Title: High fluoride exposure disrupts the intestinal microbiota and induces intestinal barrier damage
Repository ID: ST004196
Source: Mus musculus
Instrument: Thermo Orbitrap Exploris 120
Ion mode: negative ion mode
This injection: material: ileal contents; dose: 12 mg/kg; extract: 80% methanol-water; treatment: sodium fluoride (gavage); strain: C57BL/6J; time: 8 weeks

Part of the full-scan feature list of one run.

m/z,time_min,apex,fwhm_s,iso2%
840.9448,0.57,1.1e6,2,-
568.9957,0.57,1.0e6,2,-
892.9580,0.57,8.1e5,1,-
690.8773,0.57,6.9e5,1,-
976.9205,0.57,6.6e5,2,-
924.9033,0.57,6.2e5,1,-
790.8941,0.57,6.0e5,1,-
666.8384,0.57,6.0e5,2,-
734.8253,0.57,5.6e5,2,-
852.9776,0.57,5.5e5,2,-
782.9095,0.57,5.3e5,1,-
936.9388,0.57,5.0e5,1,-
687.8677,0.57,5.0e5,1,-
622.8897,0.57,4.9e5,1,-
695.8545,0.57,4.7e5,1,-
960.9455,0.57,4.6e5,2,-
804.9004,0.57,4.3e5,1,-
920.9638,0.57,4.1e5,1,-
350.1550,0.57,3.9e5,3,-
850.8964,0.57,3.9e5,1,-
710.9872,0.57,3.8e5,2,-
779.8975,0.57,3.7e5,1,-
447.9929,0.57,3.7e5,2,-
365.0333,0.57,3.7e5,2,-
831.8295,0.57,3.6e5,1,-
581.0279,0.58,2.8e6,2,-
649.0150,0.58,2.4e6,2,-
561.9861,0.58,2.2e6,2,-
824.8058,0.58,2.1e6,2,-
876.8192,0.58,1.9e6,2,-
664.9890,0.58,1.9e6,2,-
629.9733,0.58,1.9e6,2,-
717.0023,0.58,1.8e6,2,-
732.9762,0.58,1.5e6,2,-
892.7927,0.58,1.4e6,1,-
713.9342,0.58,1.3e6,2,-
774.8389,0.58,1.2e6,1,-
944.8065,0.58,1.2e6,1,-
664.8705,0.58,1.1e6,1,-
781.9213,0.58,1.1e6,1,-
784.9897,0.58,1.1e6,2,-
706.8513,0.58,1.1e6,1,-
800.9636,0.58,9.8e5,2,-
501.0079,0.58,9.7e5,2,-
765.9467,0.58,9.7e5,2,-
380.0054,0.58,9.5e5,3,-
908.9316,0.58,8.9e5,2,-
856.9170,0.58,8.2e5,1,-
244.0311,0.58,8.2e5,3,-
842.8254,0.58,8.1e5,1,-
714.8383,0.58,7.9e5,1,-
766.8515,0.58,7.5e5,1,-
748.8314,0.58,7.5e5,1,-
800.8448,0.58,7.5e5,1,-
720.9411,0.58,7.0e5,2,-
868.9526,0.58,6.9e5,1,-
788.9286,0.58,6.9e5,1,-
630.8768,0.58,6.8e5,1,-
833.9327,0.58,6.7e5,1,-
638.8634,0.58,6.6e5,1,-
778.9740,0.58,6.4e5,2,-
849.9063,0.58,6.4e5,1,-
646.8517,0.58,6.3e5,1,-
433.0209,0.58,6.1e5,2,-
850.8116,0.58,5.8e5,1,-
782.8260,0.58,5.4e5,1,-
762.9180,0.58,5.2e5,1,-
758.8620,0.58,5.0e5,1,-
917.8958,0.58,5.0e5,1,-
834.8391,0.58,5.0e5,1,-
652.9559,0.58,4.9e5,1,-
736.9129,0.58,4.3e5,2,-
661.9201,0.58,4.1e5,1,-
805.9037,0.58,4.0e5,2,-
729.8481,0.58,3.9e5,1,-
816.8993,0.58,3.7e5,1,-
770.9049,0.58,3.7e5,1,-
753.3948,0.58,3.6e5,1,-
128.9593,0.58,2.7e6,2,-
416.8821,0.58,2.6e6,2,-
348.8947,0.58,2.0e6,2,-
529.0143,0.58,2.0e6,2,-
597.0017,0.58,1.9e6,2,-
461.0269,0.58,1.9e6,2,-
393.0395,0.58,1.7e6,2,-
577.9599,0.58,1.2e6,2,-
645.9471,0.58,1.2e6,2,-
441.9852,0.58,1.1e6,2,-
509.9726,0.58,9.9e5,2,-
325.0524,0.58,9.9e5,2,-
636.8185,0.58,9.4e5,1,-
704.8057,0.58,9.1e5,1,-
772.7923,0.58,8.8e5,1,-
373.9976,0.58,8.2e5,2,-
960.7786,0.58,7.9e5,1,-
680.9631,0.58,7.2e5,1,-
257.0652,0.58,7.2e5,2,-
486.8681,0.58,6.8e5,1,-
612.9756,0.58,6.7e5,1,-
840.7798,0.58,6.6e5,1,-
568.8308,0.58,6.4e5,1,-
196.9465,0.58,6.4e5,2,-
690.8323,0.58,5.9e5,1,-
554.8558,0.58,5.8e5,2,-
500.8437,0.58,5.1e5,1,-
747.8684,0.58,4.9e5,1,-
748.9502,0.58,4.7e5,1,-
395.9794,0.58,4.5e5,2,-
815.8569,0.58,4.1e5,1,-
544.9881,0.58,4.1e5,1,-
816.9378,0.58,3.9e5,1,-
663.9074,0.59,1.1e6,1,-
674.9446,0.59,5.7e5,1,-
679.8815,0.59,4.2e5,2,-
418.8805,0.59,3.9e5,1,-
443.9714,0.59,3.0e6,1,-
335.0077,0.59,3.0e6,1,-
402.9950,0.59,2.4e6,1,-
511.9587,0.59,2.3e6,1,-
470.9825,0.59,2.2e6,1,-
527.9327,0.59,1.6e6,1,-
391.9575,0.59,1.5e6,1,-
459.9451,0.59,1.5e6,1,-
484.9982,0.59,1.5e6,1,-
595.9204,0.59,1.4e6,1,-
538.9701,0.59,1.3e6,1,-
323.9705,0.59,1.2e6,1,-
554.9439,0.59,1.2e6,1,-
486.9561,0.59,1.0e6,1,-
432.9846,0.59,1.0e6,1,-
418.9686,0.59,1.0e6,1,-
620.9729,0.59,5.7e5,1,-
591.0758,0.59,5.0e5,1,-
665.9930,0.59,3.7e5,2,-
417.0105,0.60,2.3e6,1,-
281.0860,0.60,1.6e6,1,-
523.0883,0.60,1.4e6,1,-
289.9863,0.60,1.3e6,1,-
915.1800,0.60,1.2e6,1,-
364.9970,0.60,1.1e6,1,-
79.0242,0.60,7.9e5,1,-
462.0316,0.60,7.7e5,1,-
863.1669,0.60,7.5e5,1,-
350.9815,0.60,7.0e5,1,-
394.0445,0.60,6.9e5,1,-
941.2579,0.60,6.1e5,1,-
471.0748,0.60,4.9e5,1,-
685.1408,0.60,4.7e5,1,-
324.1169,0.60,4.2e5,3,-
299.0966,0.60,2.7e6,1,-
191.9944,0.60,2.6e6,1,-
221.9991,0.60,1.8e6,1,-
838.2424,0.60,1.6e6,1,-
340.0729,0.60,1.5e6,1,-
795.1802,0.60,1.5e6,1,-
200.0172,0.60,1.4e6,1,-
367.0836,0.60,1.3e6,1,-
408.0603,0.60,1.1e6,1,-
285.0811,0.60,1.1e6,1,-
322.1126,0.60,1.0e6,1,-
254.0252,0.60,9.7e5,1,-
322.0124,0.60,9.4e5,1,-
259.9817,0.60,8.3e5,1,-
631.1688,0.60,7.5e5,1,-
906.2307,0.60,7.1e5,1,-
341.1547,0.60,6.0e5,1,-
933.2386,0.60,5.1e5,1,-
86.5792,0.60,4.9e5,1,-
446.1505,0.61,2.9e6,1,-
770.2552,0.61,2.8e6,1,-
259.0906,0.61,2.8e6,1,-
879.2689,0.61,2.5e6,1,-
214.0328,0.61,2.4e6,1,-
313.1123,0.61,2.3e6,1,-
860.3233,0.61,2.3e6,1,-
341.1079,0.61,2.2e6,2,-
273.0699,0.61,2.0e6,1,-
529.1374,0.61,1.9e6,1,-
563.1808,0.61,1.9e6,2,-
292.0578,0.61,1.9e6,1,-
473.1613,0.61,1.8e6,1,-
873.2714,0.61,1.8e6,2,-
520.1876,0.61,1.7e6,1,-
858.2145,0.61,1.6e6,1,-
269.0873,0.61,1.5e6,1,-
236.0147,0.61,1.3e6,1,-
251.0313,0.61,1.2e6,1,-
469.1168,0.61,1.1e6,1,-
278.0421,0.61,1.1e6,1,-
852.2568,0.61,1.0e6,1,-
259.0542,0.61,1.0e6,1,-
820.2322,0.61,1.0e6,1,-
336.0782,0.61,9.6e5,1,-
820.2823,0.61,8.3e5,1,-
839.3239,0.61,6.9e5,1,-
353.2030,0.61,6.7e5,1,-
496.1773,0.61,6.4e5,1,-
866.2571,0.61,6.3e5,1,-
354.0885,0.61,5.9e5,1,-
271.1029,0.61,5.9e5,1,-
